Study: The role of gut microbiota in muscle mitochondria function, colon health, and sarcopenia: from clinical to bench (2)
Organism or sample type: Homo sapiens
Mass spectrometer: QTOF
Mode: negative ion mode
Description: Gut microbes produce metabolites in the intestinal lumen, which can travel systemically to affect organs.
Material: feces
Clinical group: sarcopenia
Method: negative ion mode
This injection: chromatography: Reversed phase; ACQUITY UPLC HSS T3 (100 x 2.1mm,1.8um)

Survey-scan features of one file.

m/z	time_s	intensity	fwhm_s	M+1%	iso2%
283.028	41	3.0e3	3	22	15
61.989	42	1.7e3	3	-	-
538.990	42	1.6e3	3	47	50
478.981	42	2.3e3	3	23	28
980.013	42	2.0e3	10	22	-
381.005	42	1.5e3	3	27	29
201.026	43	5.5e4	3	13	9
156.991	43	3.2e4	3	-	-
59.015	43	1.3e4	3	-	-
141.017	43	1.1e4	3	5	-
299.002	43	8.3e3	3	17	18
494.955	43	6.9e3	3	19	31
396.979	43	6.8e3	3	19	28
352.944	43	3.1e3	2	-	-
159.966	43	2.6e3	3	-	-
158.989	43	1.6e3	3	-	-
145.098	43	3.7e3	6	-	-
450.921	43	2.2e3	2	-	-
243.075	43	1.7e3	3	-	-
96.961	44	2.3e4	4	-	-
79.958	44	1.7e3	3	-	-
78.960	45	2.4e4	2	-	-
132.031	45	1.0e4	2	-	-
110.985	45	4.1e3	2	-	-
104.036	45	2.7e3	3	-	-
193.035	45	1.4e3	2	-	-
146.046	45	9.2e4	2	3	1
102.056	45	1.8e4	2	4	-
128.036	45	6.2e3	3	-	-
185.022	45	4.8e3	2	-	-
228.036	45	4.1e3	3	19	14
197.013	45	2.4e3	2	-	-
331.055	45	2.3e3	2	-	-
308.099	45	2.0e3	2	-	-
176.981	45	1.7e3	3	-	-
227.023	45	1.4e3	2	-	-
120.064	46	8.2e3	3	5	-
131.082	46	3.8e3	5	-	-
174.088	46	2.6e3	4	-	-
118.051	46	2.0e3	3	-	-
184.002	46	9.2e3	4	-	-
281.978	47	4.5e3	3	-	-
299.002	47	3.8e3	3	-	-
396.979	47	3.2e3	2	-	-
217.003	47	2.9e3	3	-	-
379.955	47	1.8e3	2	-	-
218.040	47	1.4e3	3	-	-
156.991	47	3.2e4	2	4	-
59.015	47	1.5e4	3	2	-
141.017	47	6.7e3	3	-	-
450.921	47	3.2e3	2	-	-
352.945	47	3.0e3	2	-	-
231.099	48	2.2e4	3	9	-
152.083	48	7.0e3	2	-	-
303.119	48	5.1e3	3	17	-
110.073	48	3.6e3	2	-	-
171.077	48	2.8e3	3	-	-
201.088	48	1.8e3	3	-	-
275.124	48	1.7e3	4	-	-
71.015	48	1.7e3	5	-	-
285.109	48	1.6e3	2	-	-
114.056	49	7.9e3	2	-	-
89.025	49	4.1e3	6	-	-
119.035	49	3.6e3	2	-	-
101.025	49	3.2e3	5	-	-
100.041	49	2.8e3	2	-	-
253.092	49	2.6e3	3	-	-
187.108	49	2.2e3	3	-	-
113.025	49	1.8e3	8	-	-
159.078	49	1.7e3	2	-	-
220.082	49	1.4e3	2	-	-
202.072	49	2.0e4	2	-	-
158.046	49	7.8e3	2	-	-
290.088	49	3.6e3	5	-	-
423.161	49	2.3e3	2	-	-
173.093	49	2.2e3	2	-	-
203.071	49	2.1e3	1	-	-
179.056	49	2.0e3	8	-	-
161.045	49	1.9e3	5	-	-
334.075	49	1.5e3	1	-	-
144.103	49	1.5e3	2	-	-
172.062	50	1.5e4	2	-	-
132.031	50	3.5e3	3	-	-
470.151	50	2.5e3	2	-	-
200.056	50	2.1e3	5	-	-
178.018	50	2.1e3	3	-	-
174.041	50	6.1e4	2	5	-
130.051	50	1.2e4	3	-	-
88.041	50	9.0e3	3	-	-
323.098	50	8.8e3	4	13	-
116.072	50	7.9e3	2	-	-
383.119	50	4.6e3	4	15	11
485.150	50	1.6e3	3	27	-
230.067	50	1.4e3	4	-	-
133.015	51	1.3e4	3	4	-
115.004	51	7.2e3	3	-	-
191.056	51	5.1e3	3	7	-
251.077	51	4.5e3	4	-	-
128.072	51	3.9e3	3	-	-
132.067	51	2.6e3	2	-	-
177.040	51	2.6e3	3	-	-
185.022	51	2.4e3	2	-	-
245.114	51	2.4e3	4	-	-
221.067	51	1.7e3	4	-	-
249.061	51	1.7e3	4	-	-
308.099	51	1.6e3	3	-	-
306.085	51	1.4e3	3	-	-
85.030	51	1.4e3	5	-	-
467.140	51	1.4e3	3	-	-
128.036	51	1.4e4	4	4	-
305.087	51	6.4e3	3	-	-
359.075	51	6.1e3	3	15	33
184.073	51	5.0e3	2	-	-
147.030	51	4.6e3	2	-	-
140.083	51	3.5e3	2	-	-
327.083	51	2.9e3	2	20	-
175.071	51	2.5e3	2	-	-
231.051	51	2.4e3	2	-	-
277.042	51	2.1e3	3	-	-
110.985	51	2.0e3	4	-	-
287.053	51	1.8e3	4	-	-
87.009	51	1.7e3	4	-	-
129.020	51	1.7e3	3	-	-
233.066	51	1.6e3	4	-	-
272.078	51	1.6e3	4	-	-
521.127	51	1.5e3	3	-	-
287.077	52	2.7e3	3	-	-
292.103	52	2.1e3	3	-	-
317.098	52	1.8e3	2	-	-
80.966	52	1.5e3	7	-	-
189.041	52	1.4e3	3	-	-
188.056	52	4.3e4	2	6	-
144.066	52	4.5e3	2	-	-
197.067	52	1.9e3	4	-	-
307.049	52	1.8e3	3	-	-
386.093	53	6.7e3	4	12	-
111.020	53	3.9e3	6	-	-
61.989	53	2.6e3	9	-	-
135.031	53	2.1e3	6	-	-
151.026	54	7.6e3	7	-	-
201.025	54	4.5e3	2	15	17
217.003	54	4.4e3	3	-	-
197.049	54	1.5e3	3	-	-
277.038	55	1.9e3	3	-	-
78.035	56	1.6e3	5	-	-
122.025	57	1.6e3	6	-	-
78.960	58	1.6e4	17	-	-
130.088	59	1.9e3	4	-	-
186.041	59	1.7e3	7	-	-
184.063	61	1.6e3	12	-	-
249.978	61	1.5e3	12	-	-
144.103	61	1.5e3	3	-	-
189.957	61	1.4e3	12	-	-
219.846	65	1.7e3	3	-	-
93.046	65	1.6e3	2	-	-
197.808	65	6.8e3	2	-	-
195.811	65	5.7e3	2	-	-
160.842	65	5.4e3	2	-	-
162.839	65	4.8e3	2	-	-
199.805	65	3.1e3	2	-	-
141.868	65	1.4e3	4	-	-
359.075	66	2.8e3	3	17	30
96.961	67	6.2e4	5	-	-
386.093	67	6.2e3	3	12	-
368.082	67	3.9e3	3	15	-
61.989	67	3.4e3	4	-	-
323.098	67	2.9e3	2	16	-
197.068	67	2.5e3	3	-	-
98.957	67	1.9e3	89	-	-
530.135	67	1.4e3	5	21	-
188.057	67	7.1e4	2	4	-
135.031	67	1.9e4	2	5	-
111.021	67	5.9e3	2	-	-
144.066	67	5.7e3	2	-	-
122.025	67	5.4e3	2	-	-
78.035	67	5.1e3	2	-	-
128.036	67	4.6e3	3	-	-
180.067	67	4.6e3	3	10	-
79.958	67	3.9e3	95	-	-
245.114	67	2.5e3	5	14	-
305.087	67	2.4e3	3	-	-
167.022	67	2.2e3	2	-	-
341.064	67	1.5e3	3	-	-
92.026	67	1.5e3	2	-	-
252.074	67	1.5e3	3	-	-
170.046	67	1.5e3	3	-	-
100.077	67	1.4e3	2	-	-
292.103	68	1.5e3	3	-	-
151.027	68	8.6e4	3	3	-
108.020	68	3.8e3	3	-	-
102.056	68	2.9e3	4	-	-
327.083	68	1.9e3	3	-	-
157.062	69	2.4e3	3	-	-
200.056	69	1.6e3	5	-	-
191.002	70	1.4e3	4	-	-
277.038	70	2.7e3	3	-	-
168.047	70	2.3e3	3	-	-
175.025	71	3.3e4	3	5	-
87.046	71	3.9e3	3	-	-
131.035	71	3.1e3	3	-	-
